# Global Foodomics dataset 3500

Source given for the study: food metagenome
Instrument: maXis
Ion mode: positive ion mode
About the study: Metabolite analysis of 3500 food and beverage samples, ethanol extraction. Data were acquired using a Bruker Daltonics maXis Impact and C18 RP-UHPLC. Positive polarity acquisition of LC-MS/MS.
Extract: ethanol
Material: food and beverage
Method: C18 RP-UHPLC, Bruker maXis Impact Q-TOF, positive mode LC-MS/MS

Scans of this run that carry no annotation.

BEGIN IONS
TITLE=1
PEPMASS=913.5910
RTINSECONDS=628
913.5917 100
631.3328 3
685.3847 3
226.9529 2
184.0730 2
751.5535 2
752.5380 2
686.3911 1
END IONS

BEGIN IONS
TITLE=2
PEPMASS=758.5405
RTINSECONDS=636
184.0735 100
547.4761 70
548.4764 28
740.5665 9
226.9492 7
114.0914 6
185.0761 6
124.9997 6
549.4819 5
619.4646 5
741.5655 4
END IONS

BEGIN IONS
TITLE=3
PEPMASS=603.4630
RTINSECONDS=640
603.4601 100
601.5298 30
265.1777 13
601.4399 5
END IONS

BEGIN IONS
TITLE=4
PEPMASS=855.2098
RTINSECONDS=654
855.2083 100
226.9498 3
355.0662 3
216.9249 3
357.0724 2
356.0680 2
359.0297 2
299.0645 2
END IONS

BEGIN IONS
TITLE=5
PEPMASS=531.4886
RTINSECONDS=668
531.4889 100
158.9647 16
90.9772 11
226.9512 6
529.3809 3
END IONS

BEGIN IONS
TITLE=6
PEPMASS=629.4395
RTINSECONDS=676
561.4519 100
562.4534 52
560.5038 15
563.4539 12
90.9771 7
226.9521 4
158.9646 4
321.2406 4
END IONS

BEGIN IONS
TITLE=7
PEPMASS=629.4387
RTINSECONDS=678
561.4511 100
562.4557 38
560.5026 24
90.9766 9
563.4593 9
158.9655 3
271.1697 2
301.2167 2
END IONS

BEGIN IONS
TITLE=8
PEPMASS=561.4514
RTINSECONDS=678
561.4513 100
559.5193 63
559.1266 10
END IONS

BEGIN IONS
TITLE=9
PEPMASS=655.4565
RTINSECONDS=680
587.4675 100
588.4715 44
589.4733 7
90.9792 5
586.5209 3
321.2439 3
319.2285 3
377.2752 2
END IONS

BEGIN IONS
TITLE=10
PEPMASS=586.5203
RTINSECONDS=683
586.5195 100
584.3905 3
END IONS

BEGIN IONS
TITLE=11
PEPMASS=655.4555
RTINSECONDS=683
587.4661 100
586.5214 87
588.4663 44
587.5134 27
589.4731 9
319.2255 4
END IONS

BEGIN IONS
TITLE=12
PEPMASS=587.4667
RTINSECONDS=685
587.4670 100
585.4499 61
529.3885 6
585.5414 6
END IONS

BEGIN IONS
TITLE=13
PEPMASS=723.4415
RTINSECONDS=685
587.4672 100
588.4691 34
586.5223 16
587.5192 13
685.4340 6
589.4678 6
158.9621 5
226.9524 4
END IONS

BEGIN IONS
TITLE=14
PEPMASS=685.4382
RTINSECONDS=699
685.4390 100
END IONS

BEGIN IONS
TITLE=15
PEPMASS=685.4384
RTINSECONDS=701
685.4384 100
END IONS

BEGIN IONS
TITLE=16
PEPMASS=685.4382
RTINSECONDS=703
685.4384 100
END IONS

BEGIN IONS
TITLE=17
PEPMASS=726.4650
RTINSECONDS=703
685.4384 100
686.4421 49
687.4449 10
688.4504 1
END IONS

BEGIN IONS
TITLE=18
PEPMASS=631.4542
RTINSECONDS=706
563.4658 100
564.4694 56
158.9640 10
90.9780 8
565.4706 8
226.9532 5
END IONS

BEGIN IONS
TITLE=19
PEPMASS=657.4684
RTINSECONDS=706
589.4785 100
590.4854 54
591.4891 11
END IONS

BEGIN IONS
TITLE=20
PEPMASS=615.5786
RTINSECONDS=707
615.5823 100
613.5416 4
END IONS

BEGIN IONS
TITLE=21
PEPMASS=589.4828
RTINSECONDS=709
589.4838 100
587.5563 17
310.3113 6
END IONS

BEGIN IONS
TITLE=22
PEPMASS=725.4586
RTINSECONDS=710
589.4818 100
590.4858 40
685.4385 38
686.4417 19
591.4873 9
90.9764 6
687.4423 2
158.9632 2
END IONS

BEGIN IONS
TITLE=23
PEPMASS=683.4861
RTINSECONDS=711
615.5000 100
616.5031 48
617.5101 7
90.9771 2
END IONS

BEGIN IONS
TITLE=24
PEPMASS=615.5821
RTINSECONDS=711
615.5809 100
613.5540 2
END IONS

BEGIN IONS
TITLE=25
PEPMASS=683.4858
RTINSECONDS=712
615.4980 100
616.5004 49
617.5042 9
90.9769 3
618.5065 1
END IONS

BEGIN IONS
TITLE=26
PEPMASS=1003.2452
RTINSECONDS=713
1003.2435 100
299.0651 8
359.0326 5
END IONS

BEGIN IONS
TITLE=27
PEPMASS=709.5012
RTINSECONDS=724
641.5140 100
642.5172 48
706.4852 14
643.5196 10
706.1451 9
707.1614 6
706.8226 6
707.4858 2
359.2614 2
339.3038 2
90.9766 2
END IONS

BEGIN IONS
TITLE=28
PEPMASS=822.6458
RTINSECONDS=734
822.6445 100
216.9251 5
264.2657 4
END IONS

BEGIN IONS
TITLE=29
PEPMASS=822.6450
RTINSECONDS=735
822.6451 100
END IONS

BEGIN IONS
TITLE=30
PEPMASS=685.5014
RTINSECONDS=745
617.5125 100
618.5191 44
619.5238 7
90.9757 4
620.5230 3
301.2146 2
226.9541 2
683.4359 2
END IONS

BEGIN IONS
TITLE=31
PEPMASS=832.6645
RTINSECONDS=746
832.6654 100
158.9633 4
END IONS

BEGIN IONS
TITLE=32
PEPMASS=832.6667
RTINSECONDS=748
832.6686 100
617.5212 5
END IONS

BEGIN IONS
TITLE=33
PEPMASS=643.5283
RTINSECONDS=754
643.5310 100
641.3426 3
END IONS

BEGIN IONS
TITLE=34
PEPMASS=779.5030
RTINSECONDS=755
643.5282 100
644.5318 47
645.5338 10
END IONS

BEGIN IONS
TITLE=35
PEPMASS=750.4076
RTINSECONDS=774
709.3799 100
711.3818 45
710.3849 44
712.3870 16
END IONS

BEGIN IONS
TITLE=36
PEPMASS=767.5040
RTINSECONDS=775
631.5289 100
632.5323 55
633.5372 11
158.9653 10
226.9514 9
764.1883 5
END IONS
